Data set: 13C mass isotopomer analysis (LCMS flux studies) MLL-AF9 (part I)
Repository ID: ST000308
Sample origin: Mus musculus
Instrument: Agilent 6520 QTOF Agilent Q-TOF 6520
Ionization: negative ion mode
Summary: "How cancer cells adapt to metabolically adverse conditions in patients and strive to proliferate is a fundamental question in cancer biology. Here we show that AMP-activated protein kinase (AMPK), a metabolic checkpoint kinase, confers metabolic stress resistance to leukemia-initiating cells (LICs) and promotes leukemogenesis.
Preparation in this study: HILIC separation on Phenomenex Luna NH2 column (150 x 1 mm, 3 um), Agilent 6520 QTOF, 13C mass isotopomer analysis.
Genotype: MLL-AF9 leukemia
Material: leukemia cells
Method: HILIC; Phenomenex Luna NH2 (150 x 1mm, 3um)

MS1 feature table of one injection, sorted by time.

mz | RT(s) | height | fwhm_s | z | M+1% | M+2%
276.046 | 1290 | 1.3e3 | 19 | - | - | -
195.032 | 1290 | 1.2e3 | 130 | - | - | -
501.263 | 1291 | 1.2e3 | 62 | - | - | -
529.287 | 1294 | 1.2e3 | 34 | - | - | -
484.878 | 1296 | 1.7e3 | 41 | - | - | -
335.900 | 1296 | 1.7e3 | 65 | - | - | -
233.924 | 1298 | 1.5e3 | 92 | - | - | -
174.953 | 1299 | 2.5e3 | 65 | - | - | -
207.066 | 1303 | 1.6e3 | 22 | - | - | -
635.248 | 1303 | 1.5e3 | 85 | - | - | -
277.931 | 1304 | 1.5e3 | 29 | - | - | -
307.078 | 1305 | 1.7e3 | 131 | - | - | -
233.926 | 1305 | 1.3e3 | 13 | - | - | -
489.271 | 1306 | 1.4e3 | 32 | 1 | 34 | -
286.911 | 1309 | 1.5e3 | 99 | - | - | -
261.055 | 1312 | 1.2e3 | 37 | - | - | -
249.034 | 1314 | 2.0e3 | 6 | - | - | -
337.897 | 1314 | 1.8e3 | 83 | - | - | -
275.934 | 1323 | 2.1e3 | 184 | - | - | -
436.888 | 1324 | 1.3e3 | 76 | - | - | -
115.075 | 1324 | 1.2e3 | 15 | - | - | -
337.894 | 1325 | 2.3e3 | 11 | - | - | -
175.043 | 1327 | 3.2e3 | 11 | - | - | -
381.904 | 1327 | 2.0e3 | 149 | - | - | -
331.093 | 1328 | 1.3e3 | 10 | - | - | -
382.903 | 1329 | 1.4e3 | 66 | - | - | -
329.091 | 1331 | 1.2e3 | 166 | - | - | -
333.914 | 1333 | 1.5e3 | 154 | - | - | -
483.881 | 1333 | 1.3e3 | 115 | - | - | -
278.929 | 1334 | 1.2e3 | 19 | - | - | -
313.907 | 1337 | 3.5e3 | 357 | - | - | -
379.907 | 1337 | 2.8e3 | 170 | - | - | -
174.954 | 1337 | 2.0e3 | 11 | - | - | -
277.930 | 1337 | 1.7e3 | 85 | - | - | -
255.231 | 1338 | 2.0e3 | 91 | - | - | -
143.106 | 1339 | 1.3e3 | 54 | - | - | -
345.088 | 1342 | 1.6e3 | 75 | - | - | -
331.097 | 1342 | 1.3e3 | 10 | - | - | -
329.921 | 1346 | 3.9e3 | 218 | - | - | -
198.953 | 1349 | 2.9e3 | 305 | - | - | -
196.902 | 1350 | 2.0e3 | 108 | - | - | -
249.034 | 1350 | 1.6e3 | 8 | - | - | -
283.262 | 1352 | 1.7e3 | 34 | - | - | -
197.805 | 1354 | 1.5e3 | 9 | - | - | -
439.874 | 1359 | 2.4e3 | 279 | - | - | -
329.921 | 1361 | 3.9e3 | 220 | - | - | -
362.894 | 1361 | 1.7e3 | 130 | - | - | -
275.935 | 1361 | 1.6e3 | 9 | - | - | -
315.904 | 1361 | 1.3e3 | 90 | - | - | -
434.892 | 1363 | 2.1e3 | 219 | - | - | -
197.803 | 1366 | 1.5e3 | 6 | - | - | -
311.910 | 1368 | 3.5e3 | 349 | - | - | -
275.933 | 1369 | 2.0e3 | 27 | - | - | -
617.238 | 1370 | 1.2e3 | 68 | - | - | -
338.895 | 1372 | 1.7e3 | 109 | - | - | -
249.037 | 1374 | 1.5e3 | 102 | - | - | -
197.806 | 1375 | 1.8e3 | 119 | - | - | -
672.222 | 1376 | 1.3e3 | 141 | - | - | -
174.954 | 1378 | 2.6e3 | 32 | - | - | -
283.262 | 1379 | 1.4e3 | 76 | - | - | -
263.004 | 1379 | 1.3e3 | 20 | - | - | -
331.917 | 1381 | 4.0e3 | 399 | - | - | -
318.886 | 1383 | 1.7e3 | 65 | - | - | -
214.914 | 1385 | 2.5e3 | 7 | - | - | -
379.907 | 1388 | 2.6e3 | 91 | - | - | -
275.931 | 1392 | 2.1e3 | 10 | - | - | -
207.068 | 1392 | 1.6e3 | 106 | - | - | -
249.034 | 1393 | 1.4e3 | 10 | - | - | -
440.871 | 1394 | 4.4e3 | 309 | - | - | -
805.983 | 1395 | 1.5e3 | 8 | - | - | -
544.845 | 1398 | 1.2e3 | 101 | - | - | -
286.910 | 1403 | 2.8e3 | 100 | - | - | -
192.956 | 1407 | 1.5e3 | 80 | - | - | -
362.894 | 1409 | 1.4e3 | 59 | - | - | -
381.905 | 1411 | 1.6e3 | 67 | - | - | -
174.984 | 1417 | 1.3e3 | 9 | - | - | -
318.886 | 1418 | 1.7e3 | 95 | - | - | -
174.956 | 1425 | 2.3e3 | 10 | - | - | -
255.231 | 1425 | 2.1e3 | 50 | - | - | -
338.896 | 1425 | 1.8e3 | 18 | - | - | -
233.923 | 1427 | 2.5e3 | 212 | - | - | -
148.862 | 1430 | 2.0e3 | 188 | - | - | -
275.933 | 1430 | 1.7e3 | 70 | - | - | -
381.901 | 1435 | 1.3e3 | 15 | - | - | -
134.893 | 1435 | 1.3e3 | 84 | - | - | -
518.847 | 1439 | 1.3e3 | 63 | - | - | -
362.893 | 1440 | 1.3e3 | 31 | - | - | -
441.870 | 1443 | 1.8e3 | 146 | - | - | -
255.231 | 1446 | 2.2e3 | 164 | - | - | -
283.262 | 1448 | 1.7e3 | 43 | - | - | -
286.910 | 1451 | 2.4e3 | 34 | - | - | -
503.276 | 1451 | 1.3e3 | 10 | - | - | -
441.873 | 1453 | 1.6e3 | 8 | - | - | -
381.904 | 1457 | 1.3e3 | 61 | - | - | -
335.900 | 1458 | 2.6e3 | 157 | - | - | -
249.038 | 1458 | 1.3e3 | 16 | - | - | -
214.912 | 1459 | 2.5e3 | 199 | - | - | -
441.870 | 1459 | 1.8e3 | 58 | - | - | -
174.983 | 1460 | 1.2e3 | 8 | - | - | -
156.944 | 1462 | 1.5e3 | 144 | - | - | -
345.088 | 1465 | 1.3e3 | 42 | - | - | -
249.034 | 1467 | 1.3e3 | 11 | - | - | -
207.067 | 1469 | 2.0e3 | 123 | - | - | -
275.936 | 1470 | 1.5e3 | 9 | - | - | -
263.004 | 1470 | 1.2e3 | 43 | - | - | -
388.129 | 1475 | 1.3e3 | 66 | - | - | -
434.887 | 1476 | 1.2e3 | 5 | - | - | -
396.863 | 1479 | 2.1e3 | 246 | - | - | -
275.933 | 1480 | 1.6e3 | 104 | - | - | -
277.930 | 1484 | 1.4e3 | 116 | - | - | -
379.907 | 1485 | 2.1e3 | 56 | - | - | -
119.034 | 1489 | 4.0e3 | 72 | - | - | -
618.232 | 1489 | 1.4e3 | 144 | - | - | -
318.884 | 1493 | 1.2e3 | 11 | - | - | -
636.243 | 1502 | 1.4e3 | 127 | - | - | -
195.809 | 1503 | 1.4e3 | 109 | - | - | -
263.004 | 1503 | 1.4e3 | 46 | - | - | -
197.807 | 1506 | 1.4e3 | 25 | - | - | -
805.985 | 1510 | 2.8e3 | 52 | 1 | 21 | -
997.013 | 1511 | 1.7e3 | 51 | - | - | -
318.887 | 1513 | 1.5e3 | 26 | - | - | -
329.091 | 1514 | 1.5e3 | 52 | - | - | -
156.945 | 1519 | 1.8e3 | 11 | - | - | -
263.005 | 1523 | 1.3e3 | 18 | - | - | -
379.905 | 1524 | 1.4e3 | 13 | - | - | -
288.909 | 1527 | 1.5e3 | 139 | - | - | -
434.891 | 1537 | 1.3e3 | 93 | - | - | -
275.931 | 1537 | 1.3e3 | 11 | - | - | -
338.895 | 1539 | 2.5e3 | 208 | - | - | -
315.901 | 1544 | 1.2e3 | 6 | - | - | -
196.903 | 1545 | 1.5e3 | 10 | - | - | -
441.871 | 1549 | 1.6e3 | 60 | - | - | -
263.003 | 1551 | 1.5e3 | 26 | - | - | -
148.862 | 1555 | 1.6e3 | 34 | - | - | -
335.900 | 1562 | 3.0e3 | 120 | - | - | -
388.129 | 1568 | 1.4e3 | 31 | - | - | -
337.896 | 1570 | 3.0e3 | 253 | - | - | -
283.261 | 1570 | 1.4e3 | 18 | - | - | -
263.007 | 1571 | 1.6e3 | 22 | - | - | -
422.108 | 1571 | 1.3e3 | 24 | - | - | -
173.956 | 1573 | 3.3e3 | 280 | - | - | -
274.879 | 1573 | 1.3e3 | 64 | - | - | -
234.921 | 1574 | 2.8e3 | 251 | - | - | -
486.249 | 1574 | 1.4e3 | 11 | - | - | -
286.910 | 1575 | 3.5e3 | 131 | - | - | -
233.923 | 1575 | 2.6e3 | 64 | - | - | -
207.068 | 1575 | 2.5e3 | 64 | 1 | 21 | -
155.945 | 1576 | 2.2e3 | 54 | - | - | -
210.931 | 1578 | 4.3e3 | 312 | - | - | -
209.933 | 1578 | 1.3e3 | 134 | - | - | -
423.095 | 1579 | 1.5e3 | 42 | - | - | -
288.908 | 1580 | 1.7e3 | 42 | - | - | -
141.016 | 1581 | 1.5e3 | 11 | - | - | -
466.142 | 1581 | 1.4e3 | 9 | - | - | -
288.908 | 1581 | 1.3e3 | 20 | - | - | -
174.954 | 1582 | 3.2e3 | 220 | - | - | -
465.151 | 1582 | 1.3e3 | 8 | - | - | -
310.901 | 1583 | 1.7e3 | 13 | - | - | -
329.092 | 1583 | 1.3e3 | 32 | - | - | -
541.279 | 1584 | 1.3e3 | 13 | - | - | -
550.199 | 1584 | 1.2e3 | 6 | - | - | -
530.272 | 1584 | 1.2e3 | 7 | - | - | -
247.039 | 1585 | 4.8e3 | 67 | - | - | -
162.837 | 1585 | 2.8e3 | 61 | - | - | -
160.840 | 1585 | 2.7e3 | 44 | - | - | -
489.265 | 1585 | 1.7e3 | 14 | - | - | -
517.262 | 1585 | 1.7e3 | 6 | - | - | -
331.101 | 1585 | 1.5e3 | 31 | - | - | -
591.236 | 1586 | 1.6e3 | 5 | - | - | -
528.275 | 1586 | 1.3e3 | 35 | - | - | -
136.935 | 1587 | 5.6e3 | 274 | - | - | -
292.890 | 1587 | 3.5e3 | 33 | 1 | 28 | -
678.305 | 1587 | 2.3e3 | 8 | - | - | -
721.338 | 1587 | 2.0e3 | 9 | 1 | 62 | -
679.331 | 1587 | 1.8e3 | 12 | - | - | -
531.274 | 1587 | 1.7e3 | 14 | - | - | -
543.280 | 1587 | 1.5e3 | 24 | - | - | -
562.203 | 1587 | 1.3e3 | 7 | - | - | -
635.319 | 1587 | 1.3e3 | 4 | - | - | -
723.347 | 1588 | 2.1e3 | 23 | - | - | -
696.320 | 1588 | 1.4e3 | 22 | - | - | -
445.224 | 1588 | 1.4e3 | 15 | - | - | -
618.326 | 1588 | 1.3e3 | 19 | - | - | -
639.284 | 1588 | 1.3e3 | 14 | - | - | -
680.317 | 1589 | 2.5e3 | 26 | - | - | -
703.330 | 1589 | 2.1e3 | 9 | - | - | -
634.265 | 1589 | 2.0e3 | 29 | - | - | -
681.330 | 1589 | 2.0e3 | 9 | - | - | -
621.283 | 1589 | 1.8e3 | 10 | 1 | 51 | -
646.310 | 1589 | 1.7e3 | 29 | - | - | -
502.250 | 1589 | 1.5e3 | 13 | - | - | -
650.293 | 1589 | 1.4e3 | 15 | - | - | -
717.345 | 1589 | 1.3e3 | 11 | - | - | -
620.291 | 1589 | 1.3e3 | 7 | - | - | -
325.029 | 1590 | 3.2e3 | 9 | - | - | -
705.345 | 1590 | 2.9e3 | 16 | - | - | -
268.152 | 1590 | 2.5e3 | 8 | - | - | -
703.339 | 1590 | 2.4e3 | 10 | 1 | 50 | -
737.352 | 1590 | 2.2e3 | 11 | - | - | -
693.338 | 1590 | 2.1e3 | 42 | - | - | -
738.343 | 1590 | 2.0e3 | 14 | - | - | -
739.353 | 1590 | 2.0e3 | 26 | 1 | 72 | 71
682.320 | 1590 | 2.0e3 | 20 | - | - | -
736.353 | 1590 | 1.9e3 | 10 | - | - | -
719.346 | 1590 | 1.7e3 | 12 | - | - | -
712.329 | 1590 | 1.6e3 | 9 | - | - | -
698.323 | 1590 | 1.4e3 | 10 | - | - | -
841.396 | 1590 | 1.3e3 | 7 | - | - | -
695.334 | 1591 | 2.1e3 | 27 | - | - | -
738.355 | 1591 | 2.0e3 | 13 | - | - | -
156.944 | 1591 | 1.7e3 | 75 | - | - | -
827.403 | 1591 | 1.4e3 | 17 | 1 | 57 | -
874.397 | 1591 | 1.4e3 | 10 | - | - | -
724.349 | 1591 | 1.3e3 | 23 | - | - | -
796.378 | 1591 | 1.3e3 | 10 | - | - | -
853.419 | 1591 | 1.3e3 | 21 | - | - | -
707.354 | 1592 | 2.8e3 | 28 | 1 | 60 | 97
527.276 | 1592 | 2.3e3 | 63 | - | - | -
769.362 | 1592 | 2.1e3 | 17 | - | - | -
711.336 | 1592 | 2.0e3 | 38 | - | - | -
681.335 | 1592 | 1.9e3 | 23 | - | - | -
694.331 | 1592 | 1.5e3 | 11 | - | - | -
534.213 | 1592 | 1.4e3 | 16 | - | - | -
781.378 | 1592 | 1.4e3 | 10 | - | - | -
329.232 | 1592 | 1.4e3 | 6 | - | - | -
783.387 | 1592 | 1.3e3 | 31 | - | - | -
782.387 | 1592 | 1.3e3 | 22 | - | - | -
854.405 | 1592 | 1.2e3 | 8 | - | - | -
697.345 | 1593 | 2.9e3 | 51 | - | - | -
706.348 | 1593 | 2.0e3 | 18 | - | - | -
857.414 | 1593 | 1.9e3 | 21 | - | - | -
855.425 | 1593 | 1.9e3 | 22 | - | - | -
713.341 | 1593 | 1.8e3 | 28 | - | - | -
550.128 | 1593 | 1.7e3 | 8 | - | - | -
255.821 | 1593 | 1.5e3 | 26 | - | - | -
458.217 | 1593 | 1.5e3 | 14 | - | - | -
871.421 | 1593 | 1.4e3 | 23 | - | - | -
856.411 | 1593 | 1.4e3 | 11 | - | - | -
548.127 | 1593 | 1.3e3 | 8 | - | - | -
165.038 | 1593 | 1.3e3 | 12 | - | - | -
917.431 | 1593 | 1.3e3 | 12 | - | - | -
794.379 | 1593 | 1.3e3 | 22 | - | - | -
809.417 | 1593 | 1.2e3 | 9 | - | - | -
812.397 | 1593 | 1.2e3 | 26 | - | - | -
529.287 | 1594 | 3.4e3 | 55 | - | - | -
698.337 | 1594 | 1.4e3 | 9 | - | - | -
165.040 | 1594 | 1.4e3 | 10 | - | - | -
696.331 | 1594 | 1.3e3 | 25 | - | - | -
767.370 | 1594 | 1.3e3 | 24 | - | - | -
293.174 | 1595 | 4.9e3 | 6 | - | - | -
725.350 | 1595 | 1.6e3 | 28 | - | - | -
329.148 | 1595 | 1.4e3 | 4 | - | - | -
171.137 | 1595 | 1.4e3 | 35 | - | - | -
677.333 | 1596 | 2.4e3 | 31 | - | - | -
648.305 | 1596 | 1.7e3 | 22 | - | - | -
710.340 | 1596 | 1.6e3 | 21 | - | - | -
771.373 | 1596 | 1.3e3 | 24 | - | - | -
195.809 | 1597 | 2.6e3 | 50 | - | - | -
755.369 | 1597 | 2.5e3 | 40 | 1 | 57 | 58
839.412 | 1597 | 2.2e3 | 25 | 1 | 65 | -
838.422 | 1597 | 1.8e3 | 19 | - | - | -
727.353 | 1597 | 1.7e3 | 41 | 1 | 69 | 70
947.437 | 1597 | 1.5e3 | 24 | 1 | 70 | -
417.185 | 1597 | 1.3e3 | 36 | - | - | -
874.406 | 1597 | 1.3e3 | 23 | - | - | -
689.348 | 1598 | 3.5e3 | 33 | - | - | -
675.343 | 1598 | 1.8e3 | 22 | - | - | -
530.292 | 1598 | 1.4e3 | 28 | - | - | -
616.242 | 1598 | 1.4e3 | 13 | - | - | -
789.357 | 1598 | 1.4e3 | 25 | 1 | 66 | -
907.412 | 1598 | 1.2e3 | 28 | - | - | -
817.366 | 1598 | 1.2e3 | 6 | - | - | -
680.327 | 1599 | 1.5e3 | 12 | - | - | -
219.845 | 1599 | 1.4e3 | 24 | - | - | -
474.233 | 1599 | 1.3e3 | 17 | - | - | -
647.336 | 1599 | 1.3e3 | 19 | - | - | -
753.375 | 1600 | 2.8e3 | 35 | 1 | 54 | -
837.423 | 1600 | 2.6e3 | 25 | - | - | -
477.263 | 1600 | 1.6e3 | 21 | - | - | -
504.268 | 1600 | 1.4e3 | 14 | - | - | -
949.426 | 1600 | 1.3e3 | 5 | - | - | -
691.344 | 1601 | 3.1e3 | 37 | - | - | -
351.229 | 1601 | 2.7e3 | 6 | - | - | -
929.435 | 1601 | 2.1e3 | 25 | 1 | 70 | -
505.269 | 1601 | 1.9e3 | 42 | - | - | -
873.408 | 1601 | 1.8e3 | 33 | - | - | -
199.803 | 1601 | 1.5e3 | 61 | - | - | -
445.231 | 1601 | 1.4e3 | 11 | - | - | -
500.655 | 1602 | 3.5e3 | 7 | 2 | 52 | -
1002.325 | 1602 | 3.2e3 | 6 | - | - | -
315.252 | 1602 | 2.7e3 | 6 | - | - | -
875.402 | 1602 | 1.7e3 | 37 | - | - | -
811.409 | 1602 | 1.4e3 | 44 | - | - | -
791.354 | 1602 | 1.4e3 | 37 | - | - | -
729.355 | 1602 | 1.3e3 | 29 | - | - | -
474.228 | 1603 | 1.6e3 | 25 | - | - | -
445.223 | 1603 | 1.4e3 | 9 | - | - | -
965.433 | 1603 | 1.3e3 | 17 | - | - | -
121.035 | 1603 | 1.3e3 | 21 | - | - | -
543.291 | 1603 | 1.2e3 | 8 | - | - | -
487.280 | 1604 | 5.6e3 | 56 | - | - | -
273.153 | 1604 | 4.2e3 | 9 | - | - | -
699.344 | 1604 | 2.2e3 | 38 | 1 | 53 | -
380.975 | 1604 | 2.1e3 | 7 | - | - | -
635.348 | 1604 | 1.9e3 | 18 | - | - | -
931.426 | 1604 | 1.8e3 | 24 | 1 | 77 | 65
690.348 | 1604 | 1.7e3 | 32 | - | - | -
903.421 | 1604 | 1.3e3 | 33 | - | - | -
698.344 | 1604 | 1.3e3 | 36 | - | - | -
503.271 | 1605 | 4.6e3 | 53 | - | - | -
525.662 | 1605 | 1.6e3 | 8 | - | - | -
1028.335 | 1605 | 1.4e3 | 8 | - | - | -
444.970 | 1605 | 1.4e3 | 7 | - | - | -
513.661 | 1605 | 1.2e3 | 6 | - | - | -
501.662 | 1606 | 5.5e3 | 8 | 2 | 60 | -
1004.341 | 1606 | 5.4e3 | 9 | 1 | 53 | 25
513.293 | 1606 | 3.7e3 | 54 | - | - | -
249.034 | 1606 | 2.8e3 | 24 | - | - | -
514.289 | 1606 | 1.8e3 | 37 | - | - | -
1052.343 | 1606 | 1.7e3 | 10 | 1 | 48 | -
360.142 | 1606 | 1.3e3 | 17 | - | - | -
847.388 | 1606 | 1.3e3 | 31 | - | - | -
1004.336 | 1607 | 4.4e3 | 6 | 1 | 66 | -
661.369 | 1607 | 3.0e3 | 46 | - | - | -
430.982 | 1607 | 1.8e3 | 8 | - | - | -
423.089 | 1607 | 1.6e3 | 16 | - | - | -
460.227 | 1608 | 2.0e3 | 26 | - | - | -
494.967 | 1608 | 1.9e3 | 6 | - | - | -
349.075 | 1608 | 1.6e3 | 7 | - | - | -
620.289 | 1608 | 1.2e3 | 8 | - | - | -
502.250 | 1609 | 2.1e3 | 11 | - | - | -
363.054 | 1609 | 1.9e3 | 6 | - | - | -
328.030 | 1609 | 1.9e3 | 17 | - | - | -
455.132 | 1610 | 3.7e3 | 10 | 1 | 40 | 42
197.806 | 1610 | 3.2e3 | 77 | - | - | -
329.089 | 1610 | 1.4e3 | 16 | - | - | -
393.029 | 1611 | 3.1e3 | 9 | - | - | -
429.006 | 1611 | 1.5e3 | 10 | - | - | -
845.396 | 1611 | 1.3e3 | 31 | - | - | -
680.214 | 1611 | 1.2e3 | 6 | - | - | -
227.200 | 1612 | 4.5e3 | 7 | - | - | -
488.268 | 1612 | 2.4e3 | 51 | - | - | -
446.020 | 1612 | 1.8e3 | 14 | - | - | -
544.965 | 1612 | 1.7e3 | 7 | - | - | -
562.119 | 1612 | 1.4e3 | 9 | - | - | -
518.275 | 1612 | 1.2e3 | 12 | - | - | -
265.147 | 1613 | 5.0e3 | 8 | - | - | -
663.344 | 1613 | 3.5e3 | 54 | - | - | -
486.248 | 1613 | 2.8e3 | 63 | - | - | -
303.144 | 1613 | 2.0e3 | 9 | - | - | -
504.272 | 1613 | 1.6e3 | 45 | - | - | -
515.279 | 1614 | 4.0e3 | 62 | 1 | 41 | -
353.012 | 1614 | 3.1e3 | 8 | - | - | -
472.246 | 1614 | 2.9e3 | 61 | - | - | -
267.170 | 1614 | 2.8e3 | 13 | - | - | -
347.094 | 1614 | 2.3e3 | 9 | - | - | -
531.283 | 1614 | 2.1e3 | 48 | 1 | 45 | -
365.093 | 1614 | 1.6e3 | 12 | - | - | -
545.283 | 1614 | 1.5e3 | 49 | - | - | -
360.138 | 1614 | 1.4e3 | 9 | - | - | -
223.027 | 1615 | 5.1e3 | 10 | 1 | 27 | -
241.216 | 1615 | 3.5e3 | 9 | 1 | 21 | -
489.273 | 1615 | 3.3e3 | 53 | - | - | -
279.231 | 1615 | 2.2e3 | 9 | - | - | -
474.233 | 1615 | 1.8e3 | 29 | - | - | -
355.008 | 1615 | 1.8e3 | 7 | - | - | -
681.340 | 1615 | 1.7e3 | 25 | - | - | -
253.215 | 1615 | 1.5e3 | 8 | - | - | -
594.961 | 1615 | 1.4e3 | 6 | - | - | -
239.058 | 1616 | 4.6e3 | 10 | - | - | -
501.264 | 1616 | 3.5e3 | 57 | - | - | -
415.177 | 1616 | 2.1e3 | 51 | - | - | -
403.046 | 1616 | 1.9e3 | 10 | - | - | -
662.363 | 1616 | 1.3e3 | 8 | - | - | -
315.113 | 1617 | 1.3e3 | 6 | - | - | -
358.154 | 1618 | 2.1e3 | 57 | - | - | -
635.355 | 1618 | 1.8e3 | 15 | - | - | -
517.268 | 1619 | 2.9e3 | 48 | - | - | -
458.221 | 1619 | 2.2e3 | 30 | - | - | -
620.297 | 1619 | 1.5e3 | 43 | 1 | 59 | -
644.959 | 1619 | 1.5e3 | 9 | - | - | -
236.173 | 1619 | 1.4e3 | 31 | - | - | -
317.093 | 1619 | 1.4e3 | 19 | - | - | -
260.917 | 1620 | 2.5e3 | 22 | - | - | -
499.278 | 1620 | 2.3e3 | 46 | - | - | -
460.230 | 1620 | 2.2e3 | 32 | - | - | -
401.195 | 1620 | 1.8e3 | 38 | - | - | -
543.292 | 1620 | 1.3e3 | 13 | - | - | -
281.247 | 1621 | 4.9e3 | 12 | 1 | 28 | -
331.104 | 1621 | 2.2e3 | 20 | - | - | -
331.917 | 1621 | 1.6e3 | 21 | - | - | -
328.168 | 1621 | 1.6e3 | 13 | - | - | -
374.144 | 1621 | 1.4e3 | 19 | - | - | -
530.288 | 1621 | 1.3e3 | 16 | - | - | -
249.159 | 1622 | 4.6e3 | 11 | - | - | -
329.092 | 1622 | 2.1e3 | 26 | - | - | -
314.904 | 1622 | 1.7e3 | 22 | - | - | -
372.135 | 1622 | 1.5e3 | 48 | - | - | -
183.011 | 1622 | 1.5e3 | 20 | - | - | -
431.176 | 1622 | 1.5e3 | 24 | - | - | -
